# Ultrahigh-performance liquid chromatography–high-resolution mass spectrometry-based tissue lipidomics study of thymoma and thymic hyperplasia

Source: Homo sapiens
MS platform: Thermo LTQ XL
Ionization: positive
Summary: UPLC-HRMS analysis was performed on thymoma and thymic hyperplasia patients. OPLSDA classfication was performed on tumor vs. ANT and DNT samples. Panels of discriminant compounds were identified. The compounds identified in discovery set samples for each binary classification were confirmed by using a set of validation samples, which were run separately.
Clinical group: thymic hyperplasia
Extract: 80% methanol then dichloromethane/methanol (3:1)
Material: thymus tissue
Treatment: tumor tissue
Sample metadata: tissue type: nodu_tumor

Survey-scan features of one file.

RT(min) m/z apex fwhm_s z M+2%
7.28 700.571 4.5e5 11 1 6
7.31 784.584 5.9e6 12 1 13
7.33 740.523 5.7e5 12 1 6
7.33 121.122 1.1e5 4 - -
7.39 121.122 1.1e5 11 - -
7.42 705.590 9.7e5 14 1 7
7.42 766.537 4.4e5 12 1 6
7.42 177.033 9.5e4 24 - -
7.46 102.127 2.3e5 5 - -
7.48 660.554 1.1e5 9 1 5
7.48 612.591 1.1e5 9 1 6
7.55 102.127 2.6e5 7 - -
7.56 904.591 8.7e5 13 1 9
7.56 121.122 9.8e4 10 - -
7.58 118.086 8.0e4 15 - -
7.60 102.127 2.5e5 10 - -
7.63 102.127 2.4e5 4 - -
7.67 766.573 1.2e5 12 1 -
7.69 720.553 2.8e5 14 1 5
7.69 717.589 1.7e5 13 1 5
7.72 716.522 6.9e5 13 1 6
7.74 177.033 1.0e5 16 - -
7.76 102.127 2.6e5 10 - -
7.76 121.122 1.0e5 17 - -
7.83 810.600 5.8e5 30 1 8
7.83 742.538 5.3e5 14 1 6
7.83 746.568 1.4e5 12 1 5
7.86 796.583 8.8e4 11 1 7
7.90 102.127 2.5e5 4 - -
7.90 774.599 9.2e4 12 1 8
7.93 177.033 1.0e5 15 - -
7.97 610.183 1.4e6 14 1 43
7.99 568.565 2.3e6 14 1 8
8.02 102.127 2.8e5 9 - -
8.04 118.086 8.3e4 10 - -
8.07 768.590 5.9e5 17 1 7
8.07 102.127 2.7e5 5 1 -
8.09 742.574 4.9e5 15 1 5
8.09 762.608 1.2e5 10 1 6
8.09 756.552 1.0e5 12 1 -
8.09 177.033 1.0e5 4 - -
8.11 102.127 2.9e5 5 1 -
8.12 794.605 6.6e5 15 1 8
8.14 121.122 1.0e5 13 - -
8.14 177.033 1.0e5 9 - -
8.14 118.086 8.2e4 9 - -
8.23 788.543 4.1e5 23 1 6
8.25 102.127 2.7e5 11 - -
8.27 594.581 2.8e5 11 1 4
8.29 724.527 3.5e5 13 1 7
8.30 772.585 4.1e5 13 1 6
8.30 811.602 1.6e5 14 1 -
8.32 177.033 1.0e5 6 - -
8.34 834.600 2.7e5 12 1 -
8.36 810.600 3.8e5 15 - -
8.37 750.541 9.4e4 14 1 -
8.44 121.122 1.2e5 26 - -
8.46 708.511 4.0e6 16 1 11
8.46 680.480 2.0e6 14 1 10
8.46 736.542 2.5e5 17 1 9
8.47 663.452 2.3e5 12 1 8
8.49 746.612 3.6e5 13 1 7
8.51 732.552 1.2e5 13 1 4
8.52 744.589 9.2e5 16 1 -
8.54 102.127 2.6e5 10 - -
8.56 770.605 7.4e5 15 1 8
8.63 118.086 8.3e4 56 - -
8.68 102.127 2.5e5 4 - -
8.71 102.127 2.7e5 19 - -
8.76 538.518 1.7e6 12 1 5
8.76 583.576 5.3e5 11 1 4
8.78 700.528 4.5e5 13 1 4
8.81 737.576 1.5e5 14 - -
8.81 814.556 8.5e4 25 - -
8.83 734.603 8.0e4 15 1 12
8.86 734.570 1.4e7 16 1 12
8.88 731.608 1.7e6 16 1 5
8.91 792.551 1.5e5 12 1 8
8.98 121.122 1.2e5 41 - -
9.00 760.585 1.8e7 18 1 12
9.06 810.600 7.2e6 15 1 13
9.09 836.614 3.4e5 14 1 10
9.12 634.540 5.7e5 13 1 4
9.12 757.622 1.9e5 14 1 6
9.12 102.127 1.7e5 5 - -
9.20 662.571 2.7e5 15 1 7
9.27 102.127 2.4e5 7 - -
9.38 102.127 2.4e5 20 1 -
9.44 813.617 2.6e5 16 1 -
9.51 786.578 1.2e5 9 1 16
9.54 786.601 1.8e7 18 1 13
9.57 786.636 9.4e4 12 1 13
9.65 121.122 1.2e5 17 - -
9.67 718.537 6.4e5 15 1 6
9.67 748.584 1.0e5 16 1 5
9.70 728.602 9.7e4 12 1 7
9.72 768.554 3.7e6 16 1 12
9.75 794.566 1.3e5 14 1 7
9.76 102.127 2.1e5 6 - -
9.83 121.122 1.2e5 9 - -
9.87 102.127 2.4e5 5 - -
9.87 177.033 1.1e5 93 - -
9.94 177.033 1.0e5 25 - -
10.01 102.127 2.9e5 4 - -
10.03 118.086 8.1e4 15 - -
10.05 718.573 8.8e4 15 1 -
10.06 102.127 2.8e5 11 - -
10.19 684.203 1.4e6 16 1 53
10.19 712.233 9.2e4 15 1 24
10.20 744.554 2.0e6 17 1 10
10.20 748.583 1.2e5 16 1 8
10.22 812.616 2.3e6 17 1 13
10.24 102.127 2.3e5 3 - -
10.25 790.559 6.1e5 33 1 -
10.25 121.122 1.1e5 18 - -
10.32 121.122 1.1e5 11 - -
10.34 774.600 2.1e5 18 1 6
10.45 118.085 8.1e4 15 - -
10.47 102.127 2.7e5 9 - -
10.50 720.590 6.1e5 21 1 6
10.52 829.678 1.8e5 14 1 8
10.52 121.122 1.1e5 10 - -
10.56 102.127 2.9e5 11 - -
10.57 746.605 8.6e5 24 1 8
10.57 177.033 1.0e5 9 - -
10.72 102.127 3.1e5 8 - -
10.72 796.620 1.7e5 16 1 -
10.74 596.596 7.9e5 15 1 5
10.74 121.122 1.0e5 8 - -
10.74 784.583 8.7e4 14 1 3
10.76 118.085 8.1e4 10 1 -
10.76 174.160 7.9e4 14 - -
10.77 772.620 1.6e5 19 1 7
10.83 102.127 3.0e5 16 - -
10.85 121.122 1.0e5 10 - -
10.92 770.569 5.1e5 18 1 7
10.98 842.671 1.8e5 13 1 7
10.99 752.558 2.4e5 17 1 5
11.03 702.542 9.0e4 16 1 6
11.05 838.631 2.0e5 17 1 8
11.10 102.127 3.1e5 9 - -
11.10 622.612 1.1e5 16 1 6
11.14 102.127 3.0e5 16 - -
11.14 177.033 1.1e5 35 - -
11.25 772.621 2.8e5 21 1 -
11.25 760.584 9.3e4 16 1 6
11.25 174.160 8.6e4 13 - -
11.27 638.570 5.5e5 19 1 6
11.27 177.033 1.0e5 4 - -
11.31 610.539 4.9e5 18 1 5
11.42 177.033 1.0e5 13 - -
11.44 636.555 8.6e5 18 1 -
11.46 664.587 7.5e5 19 1 8
11.46 174.160 8.0e4 24 - -
11.51 102.127 3.0e5 14 - -
11.51 826.675 8.6e4 13 1 10
11.57 102.127 2.8e5 18 - -
11.60 728.558 2.6e5 17 1 4
11.68 121.122 1.1e5 6 - -
11.69 762.601 1.4e6 20 1 10
11.69 566.549 3.5e5 17 1 4
11.71 611.607 1.3e5 16 1 5
11.80 759.638 1.1e6 21 1 9
11.82 796.583 1.7e5 17 1 7
11.90 788.617 4.6e6 22 1 13
11.90 121.122 1.1e5 24 - -
11.92 811.668 8.4e5 21 1 8
11.97 102.127 2.4e5 12 - -
12.01 785.654 1.1e6 20 1 9
12.04 102.127 2.7e5 4 - -
12.08 177.033 9.9e4 18 - -
12.13 102.127 2.9e5 4 - -
12.13 118.086 8.1e4 5 - -
12.19 814.631 2.8e5 28 1 -
12.19 121.122 1.1e5 4 - -
12.28 118.085 7.9e4 11 - -
12.31 102.127 3.4e5 7 - -
12.39 177.033 1.1e5 23 - -
12.47 118.085 8.5e4 17 - -
12.48 102.127 3.5e5 12 - -
12.48 174.160 8.9e4 23 - -
12.60 620.596 1.0e5 18 1 5
12.62 102.127 3.2e5 5 - -
12.71 102.127 3.4e5 19 - -
12.71 174.160 8.1e4 9 - -
12.73 118.085 8.3e4 11 - -
12.75 746.569 9.8e5 20 1 9
12.75 177.033 1.1e5 9 - -
12.82 102.127 3.0e5 8 - -
12.90 102.127 3.3e5 8 - -
12.96 102.127 3.2e5 5 - -
13.01 102.127 3.4e5 11 - -
13.01 121.122 1.1e5 51 - -
13.09 118.085 8.3e4 10 - -
13.17 177.033 1.0e5 25 - -
13.19 102.127 3.5e5 7 - -
13.22 177.033 1.1e5 31 - -
13.28 102.127 3.5e5 13 - -
13.36 831.694 2.7e5 22 1 8
13.36 118.085 8.3e4 19 - -
